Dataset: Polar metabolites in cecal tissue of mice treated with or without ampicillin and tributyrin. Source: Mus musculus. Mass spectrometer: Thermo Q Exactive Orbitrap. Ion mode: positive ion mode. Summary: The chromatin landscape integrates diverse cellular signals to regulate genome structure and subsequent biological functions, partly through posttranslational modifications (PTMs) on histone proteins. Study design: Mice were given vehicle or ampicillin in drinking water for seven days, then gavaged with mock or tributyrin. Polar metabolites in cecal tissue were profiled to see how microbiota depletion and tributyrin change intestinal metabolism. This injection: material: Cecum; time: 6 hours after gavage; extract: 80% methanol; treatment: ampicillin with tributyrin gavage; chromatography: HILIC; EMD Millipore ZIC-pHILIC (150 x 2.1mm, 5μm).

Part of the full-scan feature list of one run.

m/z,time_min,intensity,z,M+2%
799.601,1.89,1.9e5,1,-
780.554,1.89,1.9e5,-,-
755.551,1.89,1.9e5,-,-
732.589,1.89,1.8e5,-,-
715.562,1.89,1.7e5,-,-
691.510,1.89,1.7e5,-,-
685.517,1.89,1.4e5,-,-
756.588,1.89,1.4e5,-,-
755.579,1.89,1.3e5,-,-
763.562,1.89,1.2e5,-,-
654.553,1.89,1.2e5,-,-
487.282,1.89,1.1e5,-,-
847.545,1.89,1.1e5,-,-
656.569,1.89,1.1e5,-,-
782.606,1.89,9.9e4,-,-
571.472,1.89,8.8e4,-,-
495.287,1.89,6.6e4,-,-
648.506,1.89,6.5e4,-,-
451.318,1.89,6.5e4,-,-
784.621,1.89,6.0e4,-,-
811.598,1.89,5.9e4,-,-
803.520,1.93,7.1e5,1,28
812.542,1.93,6.2e5,1,-
561.524,1.93,4.2e5,1,-
563.504,1.93,4.1e5,-,-
547.472,1.93,3.9e5,-,-
773.532,1.93,3.8e5,-,-
563.539,1.93,3.7e5,1,-
810.527,1.93,3.6e5,1,-
843.516,1.93,3.4e5,1,-
825.506,1.93,3.2e5,1,-
630.553,1.93,3.1e5,-,-
783.496,1.93,3.0e5,1,-
816.577,1.93,3.0e5,-,-
814.555,1.93,2.7e5,1,-
795.517,1.93,2.7e5,1,-
512.277,1.93,2.3e5,-,-
583.509,1.93,2.3e5,-,-
713.547,1.93,2.2e5,-,-
785.510,1.93,2.1e5,1,-
707.541,1.93,1.9e5,-,-
797.530,1.93,1.8e5,-,-
813.580,1.93,1.8e5,-,-
817.500,1.93,1.6e5,-,-
799.492,1.93,1.5e5,-,-
841.500,1.93,1.4e5,-,-
672.342,1.93,1.4e5,-,-
607.509,1.93,1.4e5,-,-
559.508,1.93,1.3e5,-,-
789.578,1.93,1.3e5,-,-
673.480,1.93,1.2e5,-,-
588.543,1.93,1.2e5,-,-
799.548,1.93,1.1e5,-,-
666.506,1.93,1.0e5,-,-
614.558,1.93,1.0e5,-,-
782.570,1.93,1.0e5,-,-
695.502,1.93,1.0e5,-,-
735.571,1.93,9.4e4,-,-
758.568,1.93,9.4e4,-,-
641.586,1.93,8.7e4,-,-
535.508,1.93,7.7e4,-,-
490.292,1.93,6.6e4,-,-
361.274,1.95,3.2e5,-,-
387.290,1.95,2.5e5,1,-
363.290,1.95,1.3e5,1,-
311.258,1.95,1.0e5,1,-
359.258,1.95,1.0e5,-,-
790.560,1.96,7.2e5,1,-
788.544,1.96,6.7e5,1,-
649.519,1.96,4.2e5,-,-
440.268,1.96,1.8e5,-,-
532.351,1.96,1.3e5,-,-
793.501,1.96,1.3e5,-,-
521.266,1.96,1.1e5,-,-
590.558,1.96,1.0e5,-,-
865.500,1.96,9.6e4,-,-
753.506,1.96,8.2e4,-,-
809.546,1.96,8.1e4,-,-
335.258,1.98,8.3e4,-,-
793.581,1.99,6.0e5,-,-
504.320,1.99,2.5e5,-,-
546.366,1.99,1.6e5,-,-
705.586,2.02,6.7e5,-,-
758.221,2.02,6.4e5,1,57
591.535,2.02,6.2e5,-,-
589.519,2.02,4.0e5,-,-
574.491,2.02,3.7e5,-,-
702.213,2.02,3.7e5,-,-
564.507,2.02,2.2e5,-,-
119.084,2.04,4.1e5,-,-
277.180,2.04,2.9e5,1,-
259.169,2.04,1.7e5,1,-
344.226,2.04,6.4e4,-,-
668.547,2.05,7.5e5,-,-
651.536,2.05,7.3e5,-,-
678.331,2.05,7.2e5,1,-
682.542,2.05,7.1e5,1,-
684.559,2.05,6.9e5,-,-
828.650,2.05,6.5e5,1,-
656.582,2.05,6.5e5,1,-
597.488,2.05,6.0e5,-,-
598.489,2.05,5.9e5,-,-
826.634,2.05,5.4e5,-,-
832.240,2.05,4.9e5,1,42
684.203,2.05,4.8e5,1,-
645.545,2.05,4.7e5,-,-
571.429,2.05,4.7e5,2,-
793.614,2.05,4.5e5,-,-
615.456,2.05,4.4e5,-,-
549.415,2.05,4.4e5,2,-
706.539,2.05,4.3e5,-,-
628.194,2.05,4.1e5,1,-
642.532,2.05,3.5e5,-,-
690.507,2.05,3.5e5,-,-
523.472,2.05,3.1e5,-,-
561.488,2.05,2.9e5,-,-
631.567,2.05,2.8e5,-,-
626.540,2.05,2.7e5,-,-
447.347,2.05,2.7e5,-,-
734.629,2.05,2.4e5,-,-
491.373,2.05,2.4e5,-,-
732.614,2.05,2.4e5,-,-
676.551,2.05,2.3e5,-,-
749.426,2.05,2.2e5,-,-
135.080,2.07,3.7e5,-,-
149.023,2.07,2.5e5,-,-
429.373,2.07,2.0e5,-,-
197.081,2.07,2.0e5,-,-
81.070,2.07,1.4e5,-,-
399.251,2.07,1.2e5,-,-
123.080,2.07,1.2e5,-,-
72.973,2.07,1.1e5,-,-
263.128,2.07,9.6e4,-,-
120.088,2.07,9.4e4,-,-
279.159,2.07,6.9e4,-,-
350.327,2.07,6.6e4,-,-
419.316,2.07,6.4e4,-,-
436.283,2.07,6.0e4,-,-
369.352,2.07,6.0e4,-,-
133.063,2.07,5.7e4,-,-
660.579,2.08,7.5e5,1,-
679.569,2.08,7.3e5,-,-
632.525,2.08,7.3e5,1,-
738.618,2.08,7.2e5,1,-
463.282,2.08,7.1e5,-,-
581.242,2.08,6.9e5,-,-
608.523,2.08,6.9e5,-,-
637.468,2.08,6.5e5,2,-
496.421,2.08,6.5e5,-,-
490.425,2.08,6.3e5,-,-
554.462,2.08,6.2e5,-,-
669.548,2.08,6.2e5,-,-
593.442,2.08,6.1e5,2,-
448.290,2.08,6.0e5,-,-
556.530,2.08,6.0e5,-,-
650.538,2.08,5.9e5,-,-
728.585,2.08,5.8e5,-,-
656.529,2.08,5.8e5,-,-
482.405,2.08,5.7e5,-,-
465.298,2.08,5.7e5,-,-
646.613,2.08,5.7e5,-,-
666.531,2.08,5.7e5,1,-
647.460,2.08,5.2e5,1,-
652.499,2.08,5.2e5,-,-
696.525,2.08,5.1e5,-,-
512.416,2.08,5.0e5,-,-
591.499,2.08,4.8e5,-,-
631.493,2.08,4.6e5,-,-
468.389,2.08,4.5e5,-,-
510.436,2.08,4.5e5,-,-
700.555,2.08,4.3e5,-,-
628.603,2.08,4.1e5,-,-
686.542,2.08,4.0e5,-,-
686.359,2.08,3.7e5,-,-
593.514,2.08,3.7e5,-,-
556.442,2.08,3.6e5,-,-
589.483,2.08,3.6e5,-,-
619.529,2.08,3.6e5,-,-
554.176,2.08,3.4e5,-,-
564.447,2.08,3.4e5,-,-
625.541,2.08,3.2e5,-,-
564.296,2.08,3.1e5,-,-
669.331,2.08,3.0e5,-,-
600.468,2.08,3.0e5,-,-
505.390,2.08,2.9e5,-,-
557.413,2.08,2.8e5,-,-
560.416,2.08,2.7e5,-,-
623.452,2.08,2.7e5,-,-
613.483,2.08,2.7e5,-,-
568.478,2.08,2.5e5,-,-
514.410,2.08,2.5e5,-,-
703.213,2.08,2.3e5,-,-
209.154,2.10,4.7e5,1,-
313.274,2.10,4.1e5,1,-
352.321,2.10,4.0e5,1,-
208.170,2.10,3.8e5,1,-
358.278,2.10,3.2e5,1,-
356.262,2.10,2.9e5,-,-
341.305,2.10,2.8e5,1,-
198.185,2.10,2.8e5,1,-
